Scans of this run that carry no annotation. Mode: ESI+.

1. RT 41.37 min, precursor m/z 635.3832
401.232;2.6
441.419;4.5
457.252;35.1
513.343;7.5
523.283;4.5
551.275;1.7
577.609;2.2
579.304;100.0
617.528;9.1
618.501;6.8

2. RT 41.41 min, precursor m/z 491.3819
109.101;28.5
115.908;27.6
116.968;41.6
123.117;40.0
128.953;100.0
195.034;41.1
215.762;28.1
229.286;32.0
326.211;35.8
357.852;29.1

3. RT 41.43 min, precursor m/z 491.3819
403.113;5.4
406.995;5.4
419.452;8.2
431.359;16.3
433.256;18.2
449.963;10.5
455.498;7.4
473.414;100.0
474.360;19.3
483.180;9.4

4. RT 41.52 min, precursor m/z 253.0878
123.147;6.9
179.152;9.7
192.955;43.7
195.011;42.4
196.202;17.6
207.247;7.5
210.973;69.3
217.169;11.1
235.109;100.0
236.220;18.0

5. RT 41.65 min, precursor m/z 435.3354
85.018;25.7
127.078;47.2
142.108;36.5
171.131;27.2
276.165;25.5
277.155;30.1
291.164;33.0
323.102;26.4
417.335;100.0
418.366;34.2

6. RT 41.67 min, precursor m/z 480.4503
395.193;12.2
395.954;12.9
419.378;19.2
420.368;12.2
422.459;15.6
423.146;24.3
435.511;28.6
445.478;8.5
462.392;100.0
463.425;83.5

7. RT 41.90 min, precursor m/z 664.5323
184.080;2.5
199.146;1.7
227.147;100.0
255.229;1.6
359.271;2.5
552.385;4.1
607.161;3.1
608.401;28.9
646.584;3.9
647.586;10.0

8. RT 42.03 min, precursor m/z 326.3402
174.940;12.6
183.080;11.0
250.980;70.7
265.950;30.4
267.086;35.6
269.122;16.2
284.088;18.0
290.194;15.2
308.220;100.0
309.188;41.0

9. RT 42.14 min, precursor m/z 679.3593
435.206;13.2
567.465;15.7
575.300;13.1
594.396;41.6
619.535;34.0
621.566;33.7
634.874;16.2
644.651;15.5
661.588;90.0
662.610;100.0

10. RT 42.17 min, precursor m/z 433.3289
85.052;55.4
99.023;26.6
127.035;90.7
141.064;100.0
148.976;14.4
275.095;88.1
289.109;96.7
293.166;51.5
307.211;41.6
415.380;5.6

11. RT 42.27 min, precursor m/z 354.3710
103.018;100.0
175.024;46.0
267.037;4.2
284.316;6.8
294.282;3.6
295.228;5.2
322.371;3.6
326.355;3.1
336.351;29.4
337.196;31.7

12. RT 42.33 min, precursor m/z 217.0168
128.908;10.2
133.060;3.8
155.090;62.2
157.042;100.0
157.997;7.5
161.036;5.1
173.016;65.5
175.059;13.2
175.947;8.0
199.084;80.7

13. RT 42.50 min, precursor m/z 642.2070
206.982;4.4
222.982;15.9
355.027;52.5
371.071;58.9
445.091;28.5
591.791;6.1
593.091;100.0
607.131;15.6
623.552;5.1
625.466;6.2

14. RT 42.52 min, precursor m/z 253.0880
175.068;7.6
178.164;6.5
193.023;48.1
195.029;40.5
196.186;17.6
207.167;12.2
211.017;72.7
217.204;13.6
235.160;100.0
236.257;16.2

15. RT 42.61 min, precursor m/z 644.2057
355.153;17.8
357.131;33.7
371.144;24.0
372.140;14.3
373.097;35.9
447.207;27.8
594.350;18.2
595.222;100.0
609.159;24.2
627.556;10.7

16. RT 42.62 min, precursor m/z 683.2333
252.268;10.8
256.263;1.9
264.268;100.0
265.271;21.8
282.278;8.6
283.281;2.2
502.497;2.0
504.513;3.6
505.514;2.1
520.509;3.6

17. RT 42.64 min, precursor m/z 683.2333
264.225;88.8
265.212;24.7
490.530;4.7
502.536;100.0
503.570;41.8
504.686;11.6
520.506;39.3
521.586;18.0
665.133;7.6
665.946;4.7

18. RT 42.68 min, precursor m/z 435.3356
85.011;47.6
127.019;56.2
128.109;40.9
141.126;46.1
142.047;39.6
276.176;44.8
277.128;46.7
290.163;60.4
291.176;64.0
417.383;100.0

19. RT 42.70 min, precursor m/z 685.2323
265.294;51.2
355.222;34.4
356.235;27.4
429.205;87.2
430.083;67.4
522.625;26.4
565.468;26.0
666.775;37.3
667.697;100.0
668.682;77.2

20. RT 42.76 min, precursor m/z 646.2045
357.051;29.3
359.134;28.3
373.165;33.3
375.184;22.3
449.175;21.8
597.315;100.0
611.213;23.5
627.614;31.0
628.637;36.2
629.579;20.2

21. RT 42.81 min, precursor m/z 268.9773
109.085;6.4
137.127;8.4
187.046;21.4
209.191;10.3
211.152;7.0
225.230;8.0
233.185;31.2
234.255;9.2
251.220;100.0
252.222;21.7

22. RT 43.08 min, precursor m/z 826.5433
183.991;6.7
221.930;8.6
590.520;6.5
627.654;100.0
641.734;8.1
725.624;19.7
741.591;6.3
795.908;5.8
808.708;14.7
809.703;5.4

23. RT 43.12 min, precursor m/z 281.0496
135.118;5.3
207.189;4.7
221.244;6.4
223.134;6.2
235.229;5.4
239.205;6.8
245.204;31.6
246.297;33.2
263.231;100.0
264.196;93.9

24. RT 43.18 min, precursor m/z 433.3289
85.057;44.3
99.065;21.3
127.053;71.2
141.043;79.3
148.961;17.2
275.102;100.0
289.105;99.1
293.149;29.3
307.171;28.6
415.492;3.9

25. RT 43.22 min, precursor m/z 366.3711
279.095;3.5
284.260;100.0
285.239;11.6
306.283;3.0
307.120;3.3
308.102;3.8
309.003;7.3
320.244;2.8
348.287;26.4
349.283;6.4

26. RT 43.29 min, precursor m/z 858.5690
184.098;67.9
516.538;71.6
534.556;71.9
659.638;82.0
771.518;100.0
772.659;63.9
773.550;88.6
800.768;66.7
841.273;99.1
846.637;69.6

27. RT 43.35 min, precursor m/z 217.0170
114.043;6.9
114.993;8.0
147.156;4.1
148.151;4.8
155.057;67.6
156.985;100.0
158.128;6.4
173.069;69.3
175.954;16.2
199.046;74.7

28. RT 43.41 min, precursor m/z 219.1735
107.057;23.6
123.120;23.6
135.093;28.9
159.061;37.4
163.199;23.7
175.185;18.0
176.192;15.8
177.146;13.3
191.083;15.4
201.197;100.0

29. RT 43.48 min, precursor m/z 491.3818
406.315;7.0
417.484;7.6
431.319;23.6
433.483;13.2
447.205;12.8
449.873;7.8
455.416;13.5
463.558;6.4
473.456;100.0
474.460;22.0

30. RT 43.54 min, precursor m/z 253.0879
138.047;11.4
151.035;10.0
192.955;43.2
194.988;50.9
196.124;19.5
207.144;11.7
210.958;63.7
217.163;19.9
235.112;100.0
236.136;25.2

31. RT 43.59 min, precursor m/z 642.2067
223.064;21.9
355.125;62.2
371.100;68.5
445.184;43.9
557.384;20.6
592.646;34.7
593.328;100.0
623.491;26.0
624.487;97.8
625.527;94.7

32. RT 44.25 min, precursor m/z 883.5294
269.295;2.5
293.229;3.3
311.312;5.7
313.342;14.0
367.316;16.5
623.549;100.0
624.520;2.3
641.662;3.7
797.658;3.3
865.523;11.5

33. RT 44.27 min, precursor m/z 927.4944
286.914;100.0
287.917;5.4
599.417;2.9
663.551;8.9
664.575;2.8
671.299;5.8
842.536;9.4
909.785;5.0
910.736;2.1
927.503;31.4

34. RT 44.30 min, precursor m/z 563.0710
341.016;29.6
401.030;17.1
475.084;100.0
503.584;9.1
505.553;6.0
527.531;10.5
544.592;22.1
545.494;47.9
546.684;5.0
554.267;6.9

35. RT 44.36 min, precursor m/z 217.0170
111.015;4.4
147.165;4.6
154.968;56.2
157.048;100.0
158.140;12.7
173.073;56.1
174.905;5.3
176.119;6.2
189.126;7.2
199.084;62.6

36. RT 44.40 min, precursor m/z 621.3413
224.983;19.3
229.095;14.4
239.022;18.6
335.214;12.1
337.183;17.0
415.193;100.0
416.231;16.9
509.218;28.8
565.307;86.4
603.574;10.1

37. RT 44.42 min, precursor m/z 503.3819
281.056;12.6
415.288;12.8
418.142;9.4
443.459;22.2
445.416;12.6
447.351;14.6
459.442;8.6
461.158;10.0
485.404;100.0
486.394;41.1

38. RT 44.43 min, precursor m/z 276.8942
95.085;0.9
137.112;0.7
147.809;0.7
197.084;0.7
221.117;1.4
240.824;0.7
276.895;100.0

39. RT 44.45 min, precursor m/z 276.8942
149.103;10.0
203.056;49.7
216.900;9.8
219.091;10.0
221.082;11.9
231.151;11.9
235.189;26.7
241.138;14.0
249.206;23.8
259.172;100.0

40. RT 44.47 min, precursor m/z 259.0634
139.015;20.6
156.823;29.1
173.095;30.9
189.197;19.8
198.966;67.1
201.129;40.3
217.105;100.0
227.189;36.6
241.126;67.4
242.075;80.8

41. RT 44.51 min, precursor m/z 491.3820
154.983;21.2
403.234;8.8
431.419;22.0
445.475;9.6
447.158;7.6
448.111;11.3
455.383;11.0
473.468;100.0
474.336;32.2
482.827;7.9

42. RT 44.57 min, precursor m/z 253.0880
59.057;21.9
138.139;9.9
178.181;10.0
193.108;38.9
194.997;58.3
196.111;31.5
211.026;75.1
217.085;18.4
235.240;100.0
236.257;15.9

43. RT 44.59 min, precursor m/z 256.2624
102.051;8.4
110.101;6.2
156.081;7.2
196.073;13.7
198.159;9.2
200.041;6.4
214.152;20.0
221.244;13.3
238.127;59.6
239.181;100.0

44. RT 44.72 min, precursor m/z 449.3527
85.033;33.4
99.041;15.8
141.053;68.8
142.083;52.2
290.169;36.3
291.120;44.0
307.159;23.2
308.194;88.8
309.224;100.0
431.424;63.3

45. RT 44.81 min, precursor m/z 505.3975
433.439;8.5
445.364;23.7
447.335;9.5
459.438;9.2
463.344;9.7
469.541;7.6
486.537;16.5
487.423;100.0
488.531;29.0
496.977;23.3

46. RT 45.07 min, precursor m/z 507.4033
110.955;49.6
133.141;51.9
173.043;52.2
243.018;100.0
270.177;48.5
401.394;45.8
471.118;52.9
489.404;52.8
489.470;50.1

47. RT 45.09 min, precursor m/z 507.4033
225.041;7.5
409.362;15.4
447.413;19.5
448.389;7.4
449.416;9.7
450.245;7.8
463.522;7.2
488.811;7.8
489.434;100.0
490.460;30.1

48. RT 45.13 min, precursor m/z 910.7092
367.439;27.1
649.607;36.3
650.708;84.9
823.885;30.0
825.536;32.7
826.471;45.1
838.261;27.2
850.765;54.0
852.079;35.6
892.885;100.0

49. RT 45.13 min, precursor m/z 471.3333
171.005;5.0
172.008;2.0
189.015;2.4
329.171;21.3
330.175;37.0
331.178;7.3
471.333;100.0

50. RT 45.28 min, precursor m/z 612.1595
147.065;51.3
149.045;100.0
221.084;15.4
223.063;13.8
281.050;38.2
299.061;17.8
341.017;8.2
355.068;19.0
400.983;42.7
418.994;12.0

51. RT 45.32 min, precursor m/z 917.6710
469.314;57.3
470.337;100.0
471.344;61.0
831.688;1.4
899.605;1.5
900.443;1.6

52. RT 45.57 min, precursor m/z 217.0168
89.047;4.2
129.124;5.2
129.988;5.0
155.049;42.9
157.048;100.0
159.171;5.7
173.086;60.3
175.147;13.4
176.070;7.2
199.091;56.5

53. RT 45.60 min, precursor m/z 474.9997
91.058;2.3
128.954;2.4
199.893;2.4
290.897;2.4
351.183;2.4
363.170;3.1
418.222;7.3
419.227;2.4
458.973;10.1
475.002;100.0

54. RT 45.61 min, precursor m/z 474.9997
363.195;16.1
417.389;14.9
418.279;27.7
419.252;100.0
439.452;8.9
456.501;28.2
457.416;91.7
458.374;16.1
459.114;16.8
460.158;8.1

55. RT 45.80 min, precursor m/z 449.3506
85.040;41.5
99.057;27.1
141.069;100.0
142.078;76.4
289.337;27.7
290.186;76.8
291.145;76.8
308.217;39.2
309.201;53.6
431.450;23.3

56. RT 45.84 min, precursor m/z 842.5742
262.296;51.0
500.486;70.3
511.434;27.2
518.472;79.3
657.659;56.5
680.756;82.6
700.621;35.0
741.310;48.9
824.672;100.0
825.708;33.9

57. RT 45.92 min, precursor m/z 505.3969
191.096;6.4
283.217;7.9
339.732;7.0
423.251;10.0
433.464;8.2
445.519;8.9
469.694;13.9
486.514;17.0
487.479;100.0
488.494;8.2

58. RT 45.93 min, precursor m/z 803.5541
184.073;9.1
203.142;2.3
204.146;2.4
219.174;100.0
220.177;78.8
221.180;16.7

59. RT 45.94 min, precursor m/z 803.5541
203.071;6.2
204.044;4.8
219.103;100.0
220.080;81.3
221.073;20.4
729.656;5.5
730.469;8.2
784.695;3.8
785.786;13.0
786.521;31.7

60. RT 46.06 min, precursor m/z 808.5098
152.006;91.4
219.174;60.5
220.177;33.3
241.156;47.6
242.159;25.7
370.173;100.0
371.176;75.1
588.340;17.2
589.342;44.2
808.512;67.1

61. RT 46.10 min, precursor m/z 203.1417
119.057;15.1
121.077;16.7
126.966;13.0
143.034;44.5
143.898;14.5
145.073;23.4
156.990;23.0
161.192;64.4
175.170;46.4
185.167;100.0

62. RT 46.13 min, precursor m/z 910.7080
283.142;33.7
284.026;14.4
474.351;18.2
648.711;30.5
649.683;62.1
650.750;100.0
692.340;50.0
693.470;15.1
850.631;17.3
893.750;18.0

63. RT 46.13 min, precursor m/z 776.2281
149.044;5.3
184.073;100.0
223.064;8.6
266.998;5.7
281.051;12.8
285.008;7.1
299.061;6.4
341.016;15.7
355.069;35.7
359.028;7.9

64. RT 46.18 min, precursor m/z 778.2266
280.979;14.9
355.022;13.1
371.048;14.6
373.128;15.3
431.072;18.3
447.087;16.4
503.117;16.9
504.137;14.0
505.096;44.1
743.061;100.0

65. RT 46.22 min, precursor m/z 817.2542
219.214;18.1
461.402;61.2
463.382;79.5
632.850;20.4
756.819;17.2
757.638;31.0
758.650;19.0
798.805;42.0
799.785;100.0
800.760;50.1

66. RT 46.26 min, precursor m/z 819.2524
184.094;48.9
459.387;30.7
464.289;27.1
481.338;19.0
625.302;18.5
634.687;29.9
659.957;30.1
731.812;19.7
800.730;40.1
801.836;100.0

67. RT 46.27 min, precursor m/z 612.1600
207.033;7.5
223.063;70.0
225.042;14.5
266.999;8.7
281.050;78.9
285.009;7.0
299.060;35.7
311.294;63.9
355.069;100.0
357.067;7.7

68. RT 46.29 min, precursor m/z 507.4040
109.101;53.9
191.176;20.8
225.006;29.8
228.900;34.8
236.169;23.0
243.016;32.0
253.037;23.3
294.812;21.5
346.866;100.0
489.466;70.8

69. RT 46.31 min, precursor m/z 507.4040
252.992;8.0
283.027;7.2
435.474;5.0
447.412;9.8
450.029;10.8
465.510;6.5
471.454;7.7
488.669;12.0
489.470;100.0
490.423;18.0

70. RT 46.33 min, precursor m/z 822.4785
386.320;16.0
459.372;38.4
460.424;18.5
483.434;30.9
484.346;30.7
604.493;100.0
623.598;95.8
724.697;13.0
763.499;15.9
804.767;41.8

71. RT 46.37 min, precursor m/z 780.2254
184.073;100.0
185.076;10.3
227.200;57.0
255.231;60.5
281.051;4.1
283.048;3.8
283.264;4.1
355.068;5.0
357.068;9.8
358.067;4.0

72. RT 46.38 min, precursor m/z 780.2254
184.002;13.5
227.118;17.0
255.212;24.1
373.089;17.6
431.097;13.8
447.239;13.1
505.139;21.4
506.148;14.6
507.135;24.9
745.107;100.0

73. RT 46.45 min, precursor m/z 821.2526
459.262;63.7
483.248;100.0
485.233;10.8
626.998;54.7
723.645;10.9
748.270;10.9
761.710;9.1
762.564;8.1
802.582;9.6
803.639;30.1

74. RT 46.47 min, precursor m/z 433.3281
85.019;33.5
126.993;46.0
140.978;64.3
148.922;58.5
275.064;100.0
289.033;88.5
293.216;20.6
307.212;21.3
415.333;50.5
416.390;17.5

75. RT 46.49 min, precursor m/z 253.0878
59.061;25.2
138.057;15.3
169.070;8.8
192.949;45.7
195.092;67.1
196.127;18.7
207.220;7.2
211.018;74.0
235.155;100.0
236.233;13.0

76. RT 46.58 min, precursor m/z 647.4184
479.234;7.9
535.296;62.4
591.358;100.0
647.421;78.2

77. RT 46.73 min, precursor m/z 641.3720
195.040;25.8
469.397;16.0
495.404;10.5
517.521;56.0
556.212;17.2
581.434;15.6
585.490;13.6
605.471;11.6
623.463;100.0
624.500;66.5

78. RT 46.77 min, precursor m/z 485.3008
189.057;3.7
395.363;5.4
425.318;12.5
427.497;6.1
439.247;5.5
440.839;4.2
449.447;6.4
466.565;13.8
467.485;100.0
468.473;10.7

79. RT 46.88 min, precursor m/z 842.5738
461.366;32.3
463.249;74.3
487.339;84.4
657.626;100.0
726.521;44.2
741.539;73.7
782.624;60.7
784.646;48.2
824.787;50.4
825.557;29.4

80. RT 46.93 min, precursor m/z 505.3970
165.169;9.9
243.197;14.2
382.307;9.4
424.334;7.2
445.458;9.5
469.559;21.6
486.169;10.8
487.673;100.0
488.463;28.0
497.049;35.7

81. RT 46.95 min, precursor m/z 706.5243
125.000;5.9
184.073;100.0
185.077;23.4
186.077;10.4

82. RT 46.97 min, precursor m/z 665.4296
217.019;13.1
471.331;10.0
479.234;16.7
495.267;8.8
497.241;33.5
535.297;43.1
541.476;51.0
553.302;19.8
591.358;82.7
647.421;100.0

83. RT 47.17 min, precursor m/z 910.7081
649.632;55.2
650.660;44.7
726.604;100.0
794.569;72.9
826.601;57.2
843.245;39.3
850.745;59.3
851.717;38.8
892.694;56.2
893.525;43.0

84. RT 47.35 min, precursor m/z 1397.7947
696.282;17.7
885.651;21.0
1250.777;100.0
1251.770;65.5
1252.779;26.7

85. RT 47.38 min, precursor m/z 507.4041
224.947;4.5
379.059;5.3
423.395;4.7
447.454;15.4
449.819;19.7
461.512;7.9
465.410;6.9
471.430;8.2
489.447;100.0
490.509;17.6

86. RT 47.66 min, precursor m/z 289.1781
104.954;22.5
105.975;45.4
149.011;22.9
191.225;23.5
207.010;21.1
227.210;59.7
229.150;29.3
231.146;31.6
247.119;40.7
271.303;100.0

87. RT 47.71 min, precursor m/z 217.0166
111.060;5.4
114.126;9.3
115.135;6.9
129.137;4.9
155.100;58.6
157.051;100.0
173.056;88.8
175.087;8.1
176.123;13.9
199.142;96.6

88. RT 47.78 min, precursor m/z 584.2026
237.029;20.0
238.038;8.1
239.013;13.3
311.080;1.6
313.108;2.8
371.114;1.7
372.100;1.2
373.110;4.6
533.364;2.1
535.115;100.0

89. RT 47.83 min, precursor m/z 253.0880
58.972;30.4
138.060;9.7
177.031;9.5
192.946;46.0
195.102;71.9
196.100;25.1
211.000;49.9
217.145;17.1
235.134;100.0
236.156;19.7

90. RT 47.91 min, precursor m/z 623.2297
433.274;16.3
434.261;15.3
511.329;24.0
563.529;20.6
565.459;16.1
566.395;14.7
567.360;92.0
604.567;34.4
605.538;100.0
606.502;12.4

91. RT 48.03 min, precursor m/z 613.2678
221.260;1.6
239.174;51.1
269.313;2.0
327.311;23.8
340.022;28.1
593.492;1.0
594.635;6.5
596.198;100.0
596.848;2.0

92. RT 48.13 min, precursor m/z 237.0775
116.968;29.1
134.978;3.2
152.989;1.0
195.036;42.9
207.068;1.8
223.063;1.7
237.079;100.0

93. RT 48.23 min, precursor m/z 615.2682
239.224;25.2
240.265;9.8
241.269;10.0
327.342;35.3
328.324;41.2
341.089;6.1
342.040;11.7
596.805;9.5
598.126;100.0
606.967;5.9

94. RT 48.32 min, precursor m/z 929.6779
286.990;100.0
364.281;3.9
402.302;3.8
465.890;3.7
469.327;46.8
472.907;3.6
483.187;4.2
483.342;57.4
847.045;4.7
859.414;4.1

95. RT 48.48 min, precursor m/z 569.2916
345.042;1.2
401.106;17.8
457.168;100.0
513.230;15.3

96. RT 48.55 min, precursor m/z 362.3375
163.148;13.8
243.142;19.5
281.045;29.5
301.284;11.7
303.222;14.1
307.099;26.5
316.173;12.0
334.379;11.8
344.354;100.0
345.424;69.0

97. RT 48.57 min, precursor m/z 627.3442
315.012;68.9
339.282;100.0
341.284;77.5
342.329;44.2
345.281;38.6
450.987;22.5
541.068;24.0
569.302;26.1
584.950;48.8
609.563;59.4

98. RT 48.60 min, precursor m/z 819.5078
124.937;0.6
176.992;1.2
184.073;0.8
463.219;14.9
481.229;13.5
515.275;0.7
537.254;1.0
819.510;100.0

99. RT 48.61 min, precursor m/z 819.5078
463.280;100.0
464.255;12.7
481.408;10.7
482.341;1.5
515.435;1.6
634.734;2.5
801.676;5.9
802.639;1.7

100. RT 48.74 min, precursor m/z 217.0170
111.060;11.3
115.034;7.4
124.948;7.9
133.134;8.0
155.083;63.2
157.046;100.0
173.080;53.3
175.065;8.0
176.046;7.8
199.075;68.1

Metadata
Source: Homo sapiens
Instrument: LTQ Orbitrap Velos
Material: Calu-3 2B4 cells
Method: lipidomics, positive mode
Time: 3 hours
Treatment: MERS-CoV delta16 mutant infection
Project: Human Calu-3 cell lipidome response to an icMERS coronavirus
